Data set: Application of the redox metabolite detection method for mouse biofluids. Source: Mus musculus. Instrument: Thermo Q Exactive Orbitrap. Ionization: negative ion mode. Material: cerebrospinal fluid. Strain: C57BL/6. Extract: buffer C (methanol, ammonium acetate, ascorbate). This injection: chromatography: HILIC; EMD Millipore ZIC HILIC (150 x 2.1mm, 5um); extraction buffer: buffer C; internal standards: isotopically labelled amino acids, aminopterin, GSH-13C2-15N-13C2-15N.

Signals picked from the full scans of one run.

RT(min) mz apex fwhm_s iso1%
6.99 125.025 2.4e4 38 -
6.99 238.129 2.3e4 12 -
7.01 187.099 1.0e5 20 -
7.01 129.028 4.1e4 23 -
7.01 241.146 3.4e4 9 -
7.01 232.926 3.4e4 8 -
7.01 313.166 2.5e4 5 -
7.01 234.159 2.5e4 8 -
7.01 96.010 2.4e4 23 -
7.01 407.098 2.3e4 14 -
7.01 200.021 2.3e4 11 -
7.03 394.968 2.0e5 5 14
7.04 152.997 8.5e4 17 -
7.06 347.028 1.1e5 24 -
7.06 244.048 5.0e4 14 -
7.06 202.037 4.5e4 24 -
7.06 192.974 3.9e4 27 -
7.06 212.058 2.8e4 26 -
7.06 111.046 2.4e4 6 -
7.06 145.088 2.3e4 6 -
7.08 255.020 3.3e4 27 -
7.11 142.999 1.6e5 39 -
7.11 116.072 1.2e5 20 -
7.11 213.144 2.8e4 17 -
7.11 206.951 2.7e4 32 -
7.11 173.058 2.6e4 11 -
7.11 163.077 2.4e4 12 -
7.14 201.089 1.1e5 24 -
7.14 166.045 2.9e4 50 -
7.14 248.079 2.4e4 9 -
7.17 390.039 2.6e5 4 -
7.17 153.998 2.5e5 6 -
7.17 124.992 2.2e5 6 -
7.17 306.987 2.0e5 3 -
7.17 413.087 1.8e5 4 -
7.17 289.039 1.7e5 3 -
7.17 123.057 1.6e5 6 -
7.17 153.068 1.3e5 8 -
7.17 298.945 1.3e5 4 -
7.17 226.998 1.3e5 24 -
7.17 332.064 1.2e5 3 -
7.17 390.051 1.2e5 4 -
7.17 121.041 1.1e5 8 -
7.17 408.062 1.0e5 4 15
7.17 427.056 9.0e4 3 -
7.17 302.054 8.1e4 5 -
7.17 159.031 6.8e4 15 -
7.17 309.176 6.2e4 3 -
7.17 408.049 5.4e4 3 -
7.17 363.040 5.2e4 6 -
7.17 275.042 5.1e4 6 -
7.17 335.045 4.9e4 4 -
7.17 258.063 4.6e4 6 -
7.17 228.933 4.4e4 19 -
7.17 134.048 4.2e4 14 -
7.17 266.153 4.0e4 6 -
7.17 375.040 3.8e4 3 -
7.17 277.146 3.8e4 5 -
7.17 268.048 3.8e4 5 -
7.17 196.012 3.8e4 6 -
7.17 133.945 3.6e4 9 -
7.17 149.995 3.5e4 14 -
7.17 183.079 3.5e4 9 -
7.17 373.024 3.5e4 5 -
7.17 282.086 3.4e4 17 -
7.17 353.203 3.1e4 3 -
7.17 327.182 3.1e4 5 -
7.17 313.167 3.0e4 4 -
7.17 305.214 3.0e4 36 -
7.17 244.987 2.9e4 24 -
7.17 275.015 2.8e4 6 -
7.17 93.019 2.8e4 9 -
7.17 389.055 2.7e4 5 -
7.17 362.996 2.6e4 4 -
7.17 230.068 2.5e4 12 -
7.17 236.981 2.5e4 5 -
7.18 237.126 1.6e5 25 12
7.18 367.054 2.7e4 6 -
7.19 166.055 2.2e5 11 -
7.19 172.959 1.6e5 56 -
7.19 255.064 1.2e5 16 16
7.19 90.972 8.3e4 81 -
7.19 365.039 6.5e4 21 -
7.19 122.968 5.4e4 39 -
7.19 215.021 5.3e4 17 -
7.19 239.141 5.3e4 18 -
7.19 237.053 5.2e4 21 -
7.19 188.940 5.0e4 27 -
7.19 364.993 4.8e4 5 -
7.19 140.979 4.6e4 33 -
7.19 183.042 4.3e4 63 -
7.19 164.057 3.5e4 8 -
7.19 146.018 3.2e4 12 -
7.19 228.053 2.9e4 14 -
7.19 385.054 2.6e4 8 -
7.19 221.183 2.3e4 11 -
7.19 181.063 2.2e4 6 -
7.19 125.062 2.2e4 17 -
7.21 265.058 2.7e4 18 -
7.22 236.006 1.1e5 27 -
7.22 198.955 4.5e4 53 -
7.22 156.944 3.0e4 30 -
7.22 162.961 3.0e4 24 -
7.22 212.076 2.4e4 14 -
7.24 134.048 4.3e4 6 -
7.27 297.049 2.1e5 52 -
7.27 228.995 4.4e4 29 -
7.27 93.019 3.2e4 14 -
7.27 275.090 3.0e4 18 -
7.27 194.083 3.0e4 41 -
7.27 279.037 2.9e4 16 -
7.27 258.922 2.5e4 25 -
7.29 257.983 9.5e4 3 -
7.29 274.059 7.8e4 3 -
7.29 306.987 7.3e4 3 -
7.29 409.046 6.2e4 3 -
7.29 154.948 4.7e4 54 -
7.29 289.039 4.6e4 5 -
7.29 298.945 4.1e4 3 -
7.29 364.993 3.6e4 5 -
7.29 332.064 3.6e4 3 -
7.29 149.098 3.0e4 14 -
7.29 270.253 2.4e4 47 -
7.29 337.043 2.3e4 6 -
7.29 377.087 2.2e4 5 -
7.32 228.014 1.2e5 15 -
7.32 242.079 3.2e4 15 -
7.32 100.005 2.7e4 8 -
7.32 112.041 2.6e4 24 -
7.32 354.070 2.6e4 14 -
7.34 344.076 2.6e4 15 -
7.34 76.970 2.5e5 9 -
7.34 162.042 2.4e5 35 -
7.34 420.042 5.3e4 18 -
7.34 105.937 4.0e4 54 -
7.34 173.083 3.0e4 27 -
7.34 157.051 2.3e4 27 -
7.34 201.114 2.3e4 14 -
7.34 131.072 2.1e4 6 -
7.37 218.037 1.1e5 14 -
7.37 200.018 4.3e4 14 -
7.37 155.047 3.3e4 21 -
7.37 358.041 2.6e4 11 -
7.39 93.035 1.2e5 148 -
7.39 257.983 7.8e4 3 -
7.39 118.015 6.6e4 42 -
7.39 306.987 6.1e4 3 -
7.39 208.994 4.3e4 17 -
7.39 332.064 3.4e4 3 -
7.39 364.993 3.1e4 4 -
7.39 306.037 3.1e4 12 -
7.39 149.046 3.0e4 12 -
7.39 322.049 2.2e4 9 -
7.42 120.070 1.7e5 18 -
7.42 398.060 9.4e4 20 -
7.42 105.023 4.9e4 8 -
7.42 116.960 4.2e4 71 -
7.42 107.024 3.5e4 15 -
7.42 161.047 2.9e4 15 -
7.42 310.006 2.8e4 18 -
7.42 435.053 2.7e4 12 -
7.42 381.019 2.6e4 11 -
7.42 461.077 2.4e4 8 -
7.44 319.049 7.8e4 12 -
7.44 166.041 4.3e4 87 -
7.44 425.060 3.3e4 14 -
7.44 112.041 3.2e4 6 -
7.44 149.098 2.9e4 6 -
7.44 632.086 2.8e4 9 -
7.44 213.144 2.7e4 12 -
7.44 165.998 2.4e4 6 -
7.44 96.009 2.3e4 6 -
7.46 421.057 1.4e5 14 -
7.46 245.079 3.1e4 23 -
7.46 476.087 2.9e4 6 -
7.46 265.075 2.2e4 9 -
7.47 100.986 1.9e5 33 -
7.47 131.018 1.3e5 8 -
7.47 419.058 1.1e5 15 40
7.47 366.087 8.8e4 12 -
7.47 94.984 6.3e4 8 -
7.47 191.028 5.7e4 8 -
7.47 190.044 4.9e4 6 -
7.47 376.102 4.7e4 30 -
7.47 134.047 4.1e4 18 -
7.47 145.124 3.8e4 95 -
7.47 427.102 3.5e4 9 -
7.47 212.076 3.4e4 26 -
7.47 405.994 2.9e4 9 -
7.47 129.014 2.7e4 14 -
7.47 94.986 2.5e4 6 -
7.47 365.090 2.5e4 6 -
7.49 405.050 1.3e5 17 -
7.49 304.037 7.8e4 13 -
7.49 304.050 4.2e4 14 -
7.49 232.926 3.7e4 8 -
7.49 136.975 3.2e4 12 -
7.49 275.015 3.1e4 17 -
7.49 422.077 2.7e4 12 -
7.49 91.041 2.6e4 6 -
